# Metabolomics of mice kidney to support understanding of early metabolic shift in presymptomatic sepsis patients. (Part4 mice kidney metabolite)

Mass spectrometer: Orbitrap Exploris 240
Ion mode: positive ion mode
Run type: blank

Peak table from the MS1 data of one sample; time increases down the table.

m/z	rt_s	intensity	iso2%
223.169	479	2.7e5	-
205.159	479	2.5e5	-
382.296	479	1.9e5	-
449.299	479	1.4e5	-
161.132	479	1.3e5	-
399.236	479	1.2e5	-
281.051	479	1.0e5	-
207.138	479	8.8e4	-
520.333	479	7.5e4	-
240.196	480	2.3e5	-
213.185	480	2.2e5	-
282.279	480	9.0e4	-
307.188	480	2.5e5	-
277.201	480	1.9e5	-
153.127	480	1.5e5	-
85.065	480	1.3e5	-
127.075	480	1.0e5	-
214.180	480	9.6e4	-
338.368	480	9.2e4	-
318.281	481	4.8e5	-
490.265	481	3.7e5	-
355.246	481	3.5e5	-
339.215	481	3.2e5	-
236.907	481	3.1e5	-
369.384	481	3.0e5	-
285.206	481	2.7e5	-
297.243	481	2.7e5	-
366.865	481	1.3e5	-
353.070	481	1.2e5	-
362.330	481	9.9e4	-
89.071	481	8.8e4	-
446.238	482	3.2e5	-
313.077	482	3.0e5	-
238.142	482	2.4e5	-
382.837	482	2.2e5	-
297.046	482	1.8e5	-
300.062	482	1.3e5	-
271.227	482	1.2e5	-
296.899	482	1.1e5	-
313.957	482	1.1e5	-
364.834	482	1.1e5	-
500.380	482	1.0e5	-
321.315	482	9.9e4	-
387.214	482	9.3e4	-
198.185	482	2.4e5	-
287.233	482	1.7e5	-
413.267	482	1.2e5	-
301.059	482	1.0e5	-
131.961	482	9.4e4	-
675.676	482	8.4e4	-
381.298	483	4.7e5	-
90.977	483	4.2e5	-
359.316	483	2.4e5	-
450.825	483	1.8e5	-
313.144	483	1.5e5	-
217.068	483	1.4e5	-
333.300	483	1.3e5	-
406.257	483	1.2e5	-
304.894	484	4.8e5	-
319.175	484	3.3e5	-
384.275	484	3.2e5	-
562.338	484	2.5e5	-
210.185	484	2.2e5	-
245.100	484	2.1e5	-
217.106	484	1.7e5	-
133.086	484	1.5e5	-
199.126	484	1.4e5	-
440.869	484	1.1e5	-
758.569	484	9.7e4	-
294.866	484	8.1e4	-
488.301	484	4.4e5	-
453.168	484	4.3e5	-
458.235	484	3.8e5	-
295.118	484	3.2e5	-
397.201	484	3.2e5	-
548.322	484	3.2e5	-
251.173	484	3.0e5	-
184.170	484	2.9e5	-
441.208	484	2.8e5	-
511.280	484	2.1e5	-
183.174	484	1.7e5	-
344.228	484	1.5e5	-
341.305	484	1.0e5	-
127.112	484	9.6e4	-
109.065	484	9.4e4	-
72.044	484	8.7e4	-
173.154	485	4.7e5	-
115.112	485	2.0e5	-
226.141	485	1.9e5	-
117.091	485	1.6e5	-
145.967	485	1.5e5	-
233.175	485	1.4e5	-
267.925	485	1.2e5	-
248.901	485	1.1e5	-
254.211	486	4.3e5	-
272.222	486	3.0e5	-
271.189	486	2.4e5	-
225.091	486	1.9e5	-
241.180	486	1.1e5	-
168.919	486	1.0e5	-
265.179	486	9.2e4	-
258.279	486	2.1e5	-
175.148	486	1.4e5	-
225.185	486	1.3e5	-
368.425	486	1.1e5	-
225.128	487	4.1e5	-
283.188	487	2.8e5	-
230.183	487	1.4e5	-
434.852	487	8.0e4	-
253.180	488	4.2e5	-
143.070	488	4.1e5	-
377.300	488	3.2e5	-
331.217	488	3.2e5	-
111.044	488	3.0e5	-
226.217	488	1.7e5	-
482.395	488	1.4e5	-
167.143	488	1.1e5	-
146.974	488	1.0e5	-
291.194	488	9.0e4	-
163.075	488	7.7e4	-
177.127	488	3.5e5	-
195.138	488	3.3e5	-
153.127	488	3.3e5	-
200.237	488	3.1e5	-
253.141	488	2.9e5	-
219.174	488	2.9e5	-
149.132	488	2.5e5	-
139.075	488	1.3e5	-
93.070	488	9.0e4	-
199.133	488	7.2e4	-
89.085	488	6.9e4	-
135.117	489	4.2e5	-
294.206	489	3.5e5	-
149.060	489	3.2e5	-
294.183	489	2.5e5	-
239.201	489	2.1e5	-
604.369	489	1.6e5	-
299.162	489	1.3e5	-
272.258	489	1.2e5	-
573.353	489	1.2e5	-
197.190	489	1.0e5	-
747.534	489	9.0e4	-
191.143	490	2.0e5	-
141.102	490	1.9e5	-
113.096	490	1.5e5	-
315.135	490	8.0e4	-
387.193	490	2.6e5	-
281.247	490	1.5e5	-
233.190	490	1.3e5	-
195.174	492	8.9e4	-
125.032	492	8.4e4	-
223.075	492	3.8e5	-
451.353	492	3.2e5	-
87.077	492	2.5e5	-
252.172	492	1.7e5	-
447.346	492	1.7e5	-
200.128	492	1.0e5	-
341.305	492	8.9e4	-
332.252	492	8.5e4	-
363.099	493	2.5e5	-
358.222	493	2.0e5	-
217.162	493	1.9e5	-
167.091	493	1.8e5	-
399.236	493	1.0e5	-
219.138	493	1.0e5	-
137.132	493	6.5e4	-
230.248	494	4.4e5	-
327.217	494	2.3e5	-
291.253	494	1.2e5	-
98.096	494	1.0e5	-
558.422	494	7.6e4	-
163.039	494	4.4e5	-
237.079	494	3.9e5	-
129.127	494	3.1e5	-
356.186	494	2.2e5	-
685.436	494	1.7e5	-
247.227	494	1.1e5	-
197.117	494	8.6e4	-
275.258	494	8.1e4	-
600.698	495	9.8e4	-
342.170	496	2.5e5	-
343.209	496	2.5e5	-
233.060	496	1.8e5	-
88.112	496	1.1e5	-
281.210	496	9.6e4	-
476.307	496	9.5e4	-
565.354	496	8.6e4	-
548.504	496	8.4e4	-
468.390	496	6.9e4	-
810.601	496	6.7e4	-
299.078	496	4.8e5	-
353.049	496	4.4e5	-
432.885	496	4.4e5	-
346.135	496	4.0e5	-
281.051	496	3.4e5	-
225.043	496	2.8e5	-
454.867	496	2.8e5	-
452.870	496	2.8e5	-
428.891	496	2.3e5	-
228.232	496	1.2e5	-
89.071	496	1.0e5	-
518.813	496	8.7e4	-
520.333	496	8.3e4	-
832.506	497	4.7e5	-
251.200	497	2.9e5	-
290.209	497	2.5e5	-
243.195	497	2.3e5	-
195.101	497	1.2e5	-
387.215	497	9.1e4	-
612.375	498	3.9e5	-
300.202	498	9.3e4	-
89.085	498	7.3e4	-
337.271	498	3.8e5	-
711.440	498	2.6e5	-
304.191	498	1.6e5	-
239.200	498	1.0e5	-
307.190	498	8.7e4	-
689.427	499	4.8e5	-
185.154	499	4.5e5	-
167.143	499	3.9e5	-
149.132	499	2.0e5	-
251.047	499	2.0e5	-
179.143	499	7.6e4	-
279.195	500	2.4e5	-
267.157	500	2.0e5	-
683.294	500	1.9e5	-
378.813	500	1.3e5	-
521.328	500	8.1e4	-
127.075	500	7.4e4	-
441.298	500	7.1e4	-
135.117	500	4.1e5	-
265.157	500	1.7e5	-
197.096	500	1.6e5	-
371.315	500	1.4e5	-
190.077	500	1.2e5	-
244.227	500	1.2e5	-
654.259	500	1.1e5	-
257.248	500	1.0e5	-
246.862	500	8.4e4	-
144.065	500	8.2e4	-
315.157	501	3.1e5	-
698.264	501	2.8e5	-
237.185	501	2.5e5	-
348.217	501	1.6e5	-
121.101	501	1.4e5	-
298.207	501	1.3e5	-
444.808	501	1.2e5	-
295.226	501	1.2e5	-
725.521	501	1.1e5	-
70.073	501	8.2e4	-
277.201	501	7.4e4	-
372.893	501	7.1e4	-
272.258	502	4.2e5	-
964.585	502	3.5e5	-
288.253	502	3.1e5	-
277.180	502	3.0e5	-
307.248	502	2.5e5	-
438.770	502	2.2e5	-
236.072	502	1.6e5	-
440.869	502	1.2e5	-
119.959	502	1.1e5	-
427.267	502	1.0e5	-
131.961	502	7.8e4	-
211.169	502	4.3e5	-
119.034	502	4.2e5	-
416.756	502	3.0e5	-
460.781	502	2.8e5	-
253.141	502	2.6e5	-
115.039	502	2.6e5	-
394.743	502	2.6e5	-
392.243	502	2.5e5	-
157.086	502	2.4e5	-
512.795	502	1.4e5	-
105.070	502	1.2e5	-
230.183	502	8.2e4	-
139.075	502	7.8e4	-
436.270	503	4.0e5	-
269.173	503	3.5e5	-
282.883	503	1.1e5	-
358.222	504	1.5e5	-
285.298	504	7.4e4	-
367.257	504	3.9e5	-
364.834	504	8.9e4	-
502.840	504	7.0e4	-
281.117	505	1.2e5	-
225.132	505	1.0e5	-
135.080	505	8.6e4	-
365.303	505	6.7e4	-
330.228	505	2.9e5	-
86.060	505	2.1e5	-
296.222	505	2.1e5	-
216.196	505	1.5e5	-
104.071	505	1.0e5	-
387.214	505	9.5e4	-
616.463	505	7.4e4	-
221.190	505	7.2e4	-
294.866	505	6.9e4	-
256.191	506	4.3e5	-
165.091	506	3.0e5	-
121.065	506	1.3e5	-
129.052	506	1.1e5	-
311.221	506	9.2e4	-
293.209	506	8.0e4	-
518.812	506	7.9e4	-
295.190	506	6.9e4	-
686.439	506	6.7e4	-
620.380	506	6.0e4	-
368.301	507	4.4e5	-
458.342	507	2.8e5	-
265.180	507	2.4e5	-
315.157	507	2.3e5	-
198.185	507	2.2e5	-
87.084	507	2.1e5	-
288.922	507	1.8e5	-
289.180	507	9.7e4	-
520.333	507	8.6e4	-
125.032	507	8.4e4	-
499.314	507	7.3e4	-
441.298	507	7.3e4	-
211.206	507	9.9e4	-
165.055	508	3.3e5	-
253.143	508	2.9e5	-
289.194	508	2.6e5	-
347.162	508	2.0e5	-
235.133	508	1.2e5	-
168.919	508	1.2e5	-
252.159	508	7.6e4	-
397.272	508	6.9e4	-
85.101	508	5.6e4	-
307.248	509	2.3e5	-
197.081	509	2.2e5	-
368.425	509	9.4e4	-
240.232	509	4.2e5	-
275.258	509	9.6e4	-
548.504	509	7.7e4	-
163.148	509	7.5e4	-
89.085	509	7.1e4	-
186.185	510	2.6e5	-
293.175	510	1.8e5	-
298.877	510	1.3e5	-
139.112	510	9.5e4	-
434.852	510	8.4e4	-
207.159	510	7.8e4	-
149.961	510	6.5e4	-
654.333	510	6.4e4	-
315.136	511	3.6e5	-
294.206	511	3.5e5	-
188.128	511	8.1e4	-
320.243	511	3.3e5	-
367.246	511	2.0e5	-
335.220	511	1.3e5	-
175.112	511	1.2e5	-
215.164	511	1.2e5	-
133.101	511	7.5e4	-
109.065	511	7.5e4	-
125.032	511	7.5e4	-
403.233	511	6.0e4	-
230.211	512	3.7e5	-
703.508	512	1.4e5	-
327.253	512	1.3e5	-
103.075	512	9.8e4	-
252.194	512	9.0e4	-
399.272	512	9.0e4	-
103.050	512	7.4e4	-
309.241	512	6.9e4	-
154.123	512	5.9e4	-
93.070	512	5.9e4	-
143.107	512	5.8e4	-
594.396	513	2.4e5	-
273.206	513	1.3e5	-
395.364	513	1.2e5	-
384.296	513	8.2e4	-
127.075	513	6.9e4	-
131.070	513	6.7e4	-
454.767	513	6.7e4	-
70.073	513	6.1e4	-
253.215	513	2.1e5	-
313.237	513	1.2e5	-
219.196	513	8.9e4	-
134.959	513	7.6e4	-
257.248	513	6.3e4	-
339.216	514	1.2e5	-
368.301	514	7.5e4	-
241.142	514	5.8e4	-
537.330	515	1.6e5	-
581.356	515	1.2e5	-
215.093	515	1.0e5	-
559.343	515	1.0e5	-
263.200	515	8.8e4	-
293.210	515	7.2e4	-
281.211	515	6.1e4	-
287.149	515	7.5e4	-
157.084	515	6.0e4	-
288.253	516	7.8e4	-
150.027	517	7.0e4	-
313.178	517	7.0e4	-
206.089	517	6.0e4	-
372.893	517	8.0e4	-
143.070	517	6.2e4	-
221.153	517	5.5e4	-
